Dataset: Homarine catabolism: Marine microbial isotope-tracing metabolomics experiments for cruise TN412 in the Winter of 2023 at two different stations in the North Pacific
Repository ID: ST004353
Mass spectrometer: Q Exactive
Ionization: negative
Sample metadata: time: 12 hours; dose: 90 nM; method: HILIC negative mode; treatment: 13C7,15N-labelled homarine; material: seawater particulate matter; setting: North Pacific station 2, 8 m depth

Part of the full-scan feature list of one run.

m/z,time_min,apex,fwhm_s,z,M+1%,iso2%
150.959,2.00,3.9e4,5,-,-,-
65.997,2.02,2.2e5,36,-,-,-
171.102,2.02,1.9e5,16,-,-,-
123.019,2.02,4.9e4,34,-,-,-
76.003,2.02,4.3e4,15,-,-,-
163.062,2.03,3.9e5,22,-,-,-
157.051,2.03,3.8e5,18,-,-,-
148.051,2.03,3.8e5,21,-,-,-
134.035,2.03,3.7e5,24,-,-,-
66.008,2.03,3.4e5,21,-,-,-
124.051,2.03,2.8e5,25,-,-,-
90.009,2.03,2.8e5,8,-,-,-
186.078,2.03,2.8e5,20,-,-,-
107.024,2.03,2.4e5,24,-,-,-
175.062,2.03,2.3e5,24,-,-,-
95.024,2.03,2.2e5,37,-,-,-
138.066,2.03,2.2e5,36,-,-,-
172.062,2.03,2.1e5,12,-,-,-
177.078,2.03,2.1e5,18,-,-,-
146.071,2.03,2.0e5,24,-,-,-
144.056,2.03,1.8e5,19,-,-,-
135.067,2.03,1.6e5,20,-,-,-
89.013,2.03,1.6e5,19,-,-,-
108.019,2.03,1.5e5,25,-,-,-
149.046,2.03,1.4e5,24,-,-,-
69.008,2.03,1.3e5,7,-,-,-
161.046,2.03,1.1e5,25,-,-,-
228.089,2.03,8.5e4,12,-,-,-
164.082,2.03,8.3e4,22,-,-,-
203.093,2.03,7.4e4,6,-,-,-
117.020,2.03,7.4e4,12,-,-,-
196.062,2.03,5.7e4,41,-,-,-
85.040,2.03,5.2e4,13,-,-,-
201.089,2.03,5.0e4,15,-,-,-
159.030,2.03,4.9e4,21,-,-,-
123.055,2.05,3.8e5,10,-,-,-
150.066,2.05,3.5e5,24,-,-,-
171.067,2.05,3.2e5,24,1,13,-
111.055,2.05,3.0e5,12,-,-,-
122.035,2.05,2.8e5,24,-,-,-
96.056,2.05,2.5e5,7,-,-,-
173.083,2.05,2.0e5,21,-,-,-
189.078,2.05,1.6e5,26,-,-,-
160.051,2.05,1.3e5,7,-,-,-
93.008,2.05,1.3e5,23,-,-,-
190.073,2.05,1.1e5,9,-,-,-
200.094,2.05,9.9e4,9,-,-,-
61.027,2.05,7.8e4,48,-,-,-
204.089,2.05,6.7e4,21,-,-,-
188.057,2.05,5.6e4,25,-,-,-
137.046,2.05,5.3e4,25,-,-,-
140.046,2.05,5.2e4,38,-,-,-
191.057,2.05,5.0e4,24,-,-,-
200.057,2.05,4.6e4,30,-,-,-
95.975,2.05,3.9e4,23,-,-,-
61.002,2.06,1.3e5,8,-,-,-
227.092,2.06,8.8e4,8,-,-,-
179.034,2.06,7.8e4,7,-,-,-
473.283,2.08,6.3e4,69,-,-,-
224.985,2.10,1.8e5,6,-,-,-
154.087,2.10,8.0e4,16,-,-,-
151.050,2.10,4.4e4,22,-,-,-
79.956,2.10,3.8e4,14,-,-,-
300.182,2.11,1.3e5,9,-,-,-
199.007,2.11,8.8e4,6,-,-,-
112.039,2.11,4.2e4,23,-,-,-
121.040,2.13,1.9e5,11,-,-,-
155.035,2.13,6.7e4,11,-,-,-
239.105,2.13,6.2e4,20,-,-,-
125.071,2.13,5.8e4,19,-,-,-
147.030,2.13,5.3e4,21,-,-,-
227.105,2.13,4.5e4,12,-,-,-
193.108,2.14,1.1e5,6,-,-,-
312.012,2.14,4.8e4,44,-,-,-
115.075,2.16,3.7e5,4,-,-,-
138.019,2.16,1.4e5,7,-,-,-
137.023,2.16,1.2e5,5,-,-,-
129.055,2.16,9.7e4,7,-,-,-
105.055,2.16,8.2e4,6,-,-,-
61.005,2.16,4.5e4,6,-,-,-
146.024,2.17,4.5e4,35,-,-,-
183.102,2.19,6.3e4,9,-,-,-
80.916,2.19,4.8e4,30,-,-,-
211.073,2.19,3.8e4,16,-,-,-
94.040,2.20,6.8e4,23,-,-,-
117.045,2.20,6.3e4,21,-,-,-
94.004,2.20,5.9e4,5,-,-,-
134.059,2.20,5.6e4,20,-,-,-
237.089,2.20,5.4e4,36,-,-,-
171.011,2.22,3.0e5,6,-,-,-
97.040,2.22,1.7e5,25,-,-,-
227.202,2.22,4.5e4,23,-,-,-
93.000,2.23,2.4e5,6,-,-,-
121.029,2.23,1.3e5,9,-,-,-
283.119,2.23,8.7e4,15,-,-,-
61.027,2.23,7.1e4,21,-,-,-
120.019,2.23,5.9e4,23,-,-,-
178.061,2.23,4.8e4,14,-,-,-
75.989,2.23,4.8e4,4,-,-,-
119.035,2.23,4.0e4,11,-,-,-
67.029,2.26,1.8e5,24,-,-,-
98.955,2.26,1.7e5,7,-,-,-
213.043,2.26,1.7e5,5,-,-,-
84.019,2.26,8.7e4,7,-,-,-
305.124,2.26,6.5e4,7,-,-,-
109.051,2.26,6.0e4,23,-,-,-
151.039,2.26,5.4e4,25,-,-,-
150.030,2.26,5.4e4,11,-,-,-
187.073,2.26,5.3e4,21,-,-,-
93.045,2.26,5.2e4,30,-,-,-
146.046,2.26,4.7e4,23,-,-,-
113.060,2.26,4.4e4,4,-,-,-
241.084,2.26,4.2e4,7,-,-,-
137.071,2.26,4.2e4,11,-,-,-
379.116,2.26,3.8e4,5,-,-,-
155.035,2.26,3.8e4,9,-,-,-
131.070,2.28,2.5e5,4,-,-,-
72.008,2.28,4.8e4,14,-,-,-
241.073,2.28,4.6e4,11,-,-,-
61.001,2.29,2.6e5,7,-,-,-
245.103,2.29,2.2e5,4,-,-,-
157.086,2.29,1.1e5,6,-,-,-
143.070,2.29,8.4e4,5,-,-,-
208.110,2.29,8.0e4,6,-,-,-
114.935,2.29,6.2e4,5,-,-,-
199.105,2.29,5.1e4,5,-,-,-
115.039,2.29,5.1e4,26,-,-,-
199.061,2.31,1.1e5,5,-,-,-
431.244,2.31,6.1e4,6,-,-,-
152.046,2.31,6.0e4,41,-,-,-
207.102,2.31,3.8e4,5,-,-,-
101.060,2.32,3.4e5,6,-,-,-
116.927,2.32,1.7e5,41,-,-,-
61.017,2.34,2.3e5,13,-,-,-
102.055,2.34,9.8e4,82,-,-,-
283.630,2.34,3.9e4,18,-,-,-
90.970,2.35,6.4e4,26,-,-,-
209.045,2.40,1.6e5,8,-,-,-
265.130,2.42,8.2e4,11,-,-,-
74.993,2.45,1.0e5,33,-,-,-
112.039,2.45,4.3e4,6,-,-,-
178.062,2.45,4.1e4,6,-,-,-
134.046,2.46,4.3e4,20,-,-,-
125.071,2.46,4.1e4,18,-,-,-
243.100,2.46,4.0e4,26,-,-,-
143.035,2.48,4.3e4,12,-,-,-
147.056,2.48,3.8e4,23,-,-,-
146.024,2.51,4.1e4,50,-,-,-
94.029,2.52,1.1e5,15,-,-,-
367.882,2.54,6.4e4,18,-,-,-
155.035,2.54,4.5e4,8,-,-,-
137.071,2.54,3.9e4,10,-,-,-
61.017,2.55,2.7e5,8,-,-,-
61.004,2.57,5.9e4,13,-,-,-
80.916,2.57,4.3e4,20,-,-,-
283.630,2.57,4.0e4,17,-,-,-
214.080,2.59,1.4e5,17,-,-,-
121.028,2.59,1.3e5,10,-,-,-
162.902,2.59,7.8e4,7,-,-,-
164.899,2.59,5.7e4,7,-,-,-
268.925,2.60,3.9e4,14,-,-,-
122.035,2.62,2.1e5,5,-,-,-
168.049,2.62,1.1e5,53,-,-,-
138.030,2.62,4.0e4,16,-,-,-
61.027,2.63,6.2e4,33,-,-,-
211.911,2.65,5.9e4,19,-,-,-
212.236,2.65,5.0e4,26,-,-,-
171.138,2.65,4.4e4,12,-,-,-
114.935,2.66,5.4e4,13,-,-,-
61.009,2.71,4.6e4,8,-,-,-
201.089,2.71,3.9e4,6,-,-,-
188.057,2.72,4.9e4,10,-,-,-
169.051,2.74,5.1e4,7,-,-,-
93.045,2.74,4.6e4,7,-,-,-
155.036,2.74,4.6e4,6,-,-,-
143.035,2.74,3.9e4,12,-,-,-
157.011,2.74,3.8e4,18,-,-,-
66.008,2.75,2.4e5,13,-,-,-
61.002,2.75,1.8e5,3,-,-,-
187.073,2.75,5.3e4,18,-,-,-
176.082,2.75,4.8e4,6,-,-,-
227.105,2.75,4.3e4,16,-,-,-
137.071,2.75,4.1e4,10,-,-,-
199.073,2.79,4.3e4,15,-,-,-
191.057,2.79,3.8e4,9,-,-,-
272.019,2.80,5.0e4,64,-,-,-
283.630,2.80,3.8e4,17,-,-,-
211.073,2.82,5.6e4,26,-,-,-
154.998,2.85,6.8e4,9,-,-,-
122.035,2.86,2.8e5,13,-,-,-
150.030,2.86,6.3e4,25,-,-,-
151.039,2.88,3.9e4,24,-,-,-
199.170,2.88,3.9e4,14,-,-,-
116.933,2.91,5.0e4,42,-,-,-
114.935,2.94,8.3e4,12,-,-,-
201.089,2.94,4.5e4,24,-,-,-
612.797,2.95,4.6e4,11,-,-,-
110.024,2.95,4.1e4,30,-,-,-
337.906,2.97,7.0e4,18,-,-,-
237.089,2.97,4.9e4,12,-,-,-
121.028,3.00,2.6e5,27,-,-,-
212.236,3.00,4.1e4,9,-,-,-
143.035,3.00,3.7e4,4,-,-,-
187.073,3.02,6.8e4,7,-,-,-
61.037,3.03,6.3e4,12,-,-,-
230.105,3.03,5.3e4,9,-,-,-
119.035,3.05,5.5e4,8,-,-,-
157.011,3.05,4.3e4,10,-,-,-
96.019,3.05,4.0e4,13,-,-,-
171.138,3.05,3.8e4,11,-,-,-
122.035,3.06,3.2e5,11,-,-,-
186.078,3.06,2.5e5,15,-,-,-
75.008,3.06,2.4e5,25,-,-,-
187.062,3.06,1.3e5,15,-,-,-
84.044,3.06,1.1e5,16,-,-,-
117.045,3.06,6.0e4,18,-,-,-
199.073,3.06,5.8e4,10,-,-,-
176.082,3.06,5.7e4,15,-,-,-
123.019,3.06,4.9e4,15,-,-,-
93.019,3.06,4.7e4,18,-,-,-
121.059,3.06,4.5e4,16,-,-,-
223.074,3.06,4.4e4,10,-,-,-
243.100,3.06,4.4e4,13,-,-,-
238.127,3.06,4.3e4,12,-,-,-
123.030,3.06,4.3e4,8,-,-,-
85.040,3.06,3.9e4,9,-,-,-
150.066,3.08,3.9e5,15,-,-,-
108.019,3.08,2.5e5,8,-,-,-
121.040,3.08,1.9e5,18,-,-,-
116.928,3.08,1.6e5,148,-,-,-
93.008,3.08,1.4e5,18,-,-,-
104.024,3.08,1.3e5,6,-,-,-
174.078,3.08,1.2e5,10,-,-,-
210.059,3.08,1.1e5,24,-,-,-
114.019,3.08,1.1e5,7,-,-,-
160.062,3.08,1.1e5,11,-,-,-
123.067,3.08,9.4e4,9,-,-,-
79.029,3.08,9.3e4,10,-,-,-
134.059,3.08,7.9e4,6,-,-,-
72.008,3.08,6.5e4,17,-,-,-
149.082,3.08,6.0e4,14,-,-,-
147.030,3.08,5.7e4,21,-,-,-
200.057,3.08,5.5e4,25,-,-,-
96.959,3.08,5.5e4,20,-,-,-
112.039,3.08,5.2e4,11,-,-,-
138.030,3.08,5.1e4,32,-,-,-
169.051,3.08,4.9e4,14,-,-,-
191.057,3.08,4.9e4,4,-,-,-
125.071,3.08,4.3e4,13,-,-,-
205.073,3.08,4.1e4,16,-,-,-
241.084,3.08,4.1e4,14,-,-,-
137.071,3.08,3.9e4,16,-,-,-
227.105,3.08,3.8e4,10,-,-,-
124.990,3.11,9.9e4,13,-,-,-
140.046,3.11,7.0e4,10,-,-,-
146.054,3.11,5.4e4,10,-,-,-
122.035,3.12,2.5e5,15,-,-,-
125.035,3.14,2.8e5,18,-,-,-
146.046,3.14,4.9e4,17,-,-,-
151.070,3.14,4.0e4,12,-,-,-
83.043,3.14,3.9e4,9,-,-,-
112.985,3.17,3.9e4,14,-,-,-
155.036,3.18,4.0e4,13,-,-,-
151.039,3.18,3.9e4,6,-,-,-
61.027,3.23,8.2e4,17,-,-,-
211.912,3.23,7.4e4,9,-,-,-
212.235,3.23,4.6e4,13,-,-,-
171.138,3.23,4.0e4,28,-,-,-
95.975,3.23,3.8e4,6,-,-,-
141.001,3.26,9.4e4,106,-,-,-
212.017,3.26,5.0e4,119,-,-,-
238.128,3.26,4.2e4,11,-,-,-
114.935,3.28,8.9e4,18,-,-,-
209.045,3.31,1.0e5,14,-,-,-
212.132,3.31,5.1e4,74,-,-,-
170.996,3.32,6.5e4,48,-,-,-
311.169,3.32,4.9e4,17,-,-,-
117.055,3.32,4.2e4,8,-,-,-
171.102,3.32,3.7e4,14,-,-,-
199.170,3.34,5.0e4,17,-,-,-
272.019,3.34,4.5e4,68,-,-,-
127.003,3.38,6.0e4,17,-,-,-
243.100,3.38,5.9e4,6,-,-,-
112.039,3.38,5.1e4,4,-,-,-
95.975,3.38,4.9e4,51,-,-,-
199.073,3.38,4.5e4,10,-,-,-
72.008,3.40,4.9e4,13,-,-,-
61.017,3.41,2.0e5,7,-,-,-
61.027,3.41,7.7e4,11,-,-,-
211.912,3.41,5.0e4,6,-,-,-
312.012,3.43,6.0e4,87,-,-,-
182.012,3.46,5.8e4,26,-,-,-
184.007,3.46,4.5e4,15,-,-,-
283.630,3.46,3.8e4,6,-,-,-
325.185,3.46,3.8e4,5,-,-,-
61.001,3.47,3.9e5,12,-,-,-
214.080,3.47,1.7e5,148,-,-,-
265.130,3.47,4.7e4,18,-,-,-
148.112,3.47,4.0e4,17,-,-,-
79.956,3.49,4.1e4,15,-,-,-
249.970,3.51,1.2e5,219,-,-,-
169.051,3.51,7.6e4,9,-,-,-
76.003,3.51,5.9e4,6,-,-,-
125.071,3.52,6.0e4,18,-,-,-
137.071,3.52,4.3e4,17,-,-,-
180.077,3.52,4.2e4,30,-,-,-
97.040,3.54,2.7e5,6,-,-,-
99.019,3.54,2.0e5,7,-,-,-
98.035,3.54,1.6e5,5,-,-,-
161.046,3.54,1.5e5,6,-,-,-
160.062,3.54,1.5e5,5,-,-,-
148.062,3.54,1.3e5,6,-,-,-
113.035,3.54,1.3e5,7,-,-,-
140.046,3.54,1.2e5,6,-,-,-
100.039,3.54,1.2e5,10,-,-,-
96.008,3.54,1.0e5,6,-,-,-
94.003,3.54,1.0e5,5,-,-,-
120.019,3.54,9.8e4,10,-,-,-
108.039,3.54,9.8e4,6,-,-,-
138.030,3.54,9.5e4,16,-,-,-
139.050,3.54,9.3e4,7,-,-,-
179.057,3.54,9.0e4,4,-,-,-
135.030,3.54,8.8e4,8,-,-,-
188.057,3.54,8.1e4,6,-,-,-
178.073,3.54,7.3e4,9,-,-,-
110.024,3.54,7.2e4,6,-,-,-
199.073,3.54,6.8e4,6,-,-,-
115.050,3.54,6.5e4,10,-,-,-
146.046,3.54,6.0e4,6,-,-,-
159.030,3.54,5.8e4,4,-,-,-
164.057,3.54,5.5e4,10,-,-,-
85.040,3.54,5.4e4,13,-,-,-
218.105,3.54,5.3e4,22,-,-,-
112.039,3.54,5.3e4,30,-,-,-
101.035,3.54,5.0e4,23,-,-,-
193.073,3.54,4.6e4,11,-,-,-
191.057,3.54,4.6e4,8,-,-,-
143.035,3.54,3.9e4,4,-,-,-
61.036,3.55,6.8e4,18,-,-,-
268.925,3.55,3.8e4,11,-,-,-
126.952,3.57,4.6e4,6,-,-,-
213.074,3.58,1.5e5,8,-,-,-
61.005,3.60,5.3e4,10,-,-,-
146.024,3.60,4.4e4,18,-,-,-
212.018,3.63,4.1e4,48,-,-,-
239.140,3.64,6.4e4,21,-,-,-
61.027,3.64,6.3e4,27,-,-,-
61.001,3.66,3.7e5,30,-,-,-
226.947,3.66,4.0e4,6,-,-,-
157.012,3.66,3.7e4,12,-,-,-
196.910,3.67,7.3e4,9,-,-,-
103.029,3.69,4.0e4,8,-,-,-
61.017,3.70,4.0e5,7,-,-,-
212.236,3.70,4.2e4,9,-,-,-
96.056,3.72,3.6e5,17,-,-,-
186.078,3.72,3.3e5,26,-,-,-
177.078,3.72,3.0e5,25,-,-,-
108.019,3.72,2.9e5,16,-,-,-
149.046,3.72,2.8e5,14,-,-,-
162.067,3.72,2.7e5,17,-,-,-
198.078,3.72,1.9e5,30,-,-,-
174.078,3.72,1.4e5,18,-,-,-
117.020,3.72,1.3e5,6,-,-,-
164.082,3.72,1.2e5,17,-,-,-
158.046,3.72,1.2e5,16,-,-,-
213.089,3.72,1.2e5,23,-,-,-
225.089,3.72,1.1e5,29,-,-,-
112.051,3.72,9.9e4,4,-,-,-
211.074,3.72,8.3e4,19,-,-,-
63.999,3.72,6.8e4,124,-,-,-
172.051,3.72,4.3e4,9,-,-,-
178.073,3.72,4.1e4,6,-,-,-
72.992,3.72,3.9e4,17,-,-,-
138.066,3.74,3.4e5,17,-,-,-
173.083,3.74,2.3e5,23,-,-,-
162.078,3.74,1.6e5,27,-,-,-
160.062,3.74,1.5e5,6,-,-,-
190.073,3.74,1.5e5,28,-,-,-
161.046,3.74,1.4e5,14,-,-,-
160.051,3.74,1.4e5,25,-,-,-
200.094,3.74,1.4e5,14,-,-,-
123.067,3.74,1.3e5,14,-,-,-
119.024,3.74,1.2e5,27,-,-,-
110.043,3.74,1.0e5,16,-,-,-
137.046,3.74,9.0e4,14,-,-,-
158.072,3.74,8.6e4,29,-,-,-
143.035,3.74,6.5e4,27,-,-,-
119.048,3.74,5.9e4,17,-,-,-
149.054,3.74,5.0e4,24,-,-,-
76.987,3.75,2.1e5,7,-,-,-
119.060,3.75,1.4e5,14,-,-,-
237.089,3.75,6.1e4,50,-,-,-
158.035,3.75,4.4e4,15,-,-,-
132.019,3.75,4.2e4,7,-,-,-
251.105,3.75,3.9e4,13,-,-,-
197.083,3.77,4.4e4,10,-,-,-
129.045,3.77,4.2e4,13,-,-,-
157.012,3.78,3.9e4,6,-,-,-
211.912,3.80,4.6e4,24,-,-,-
199.170,3.80,4.6e4,15,-,-,-
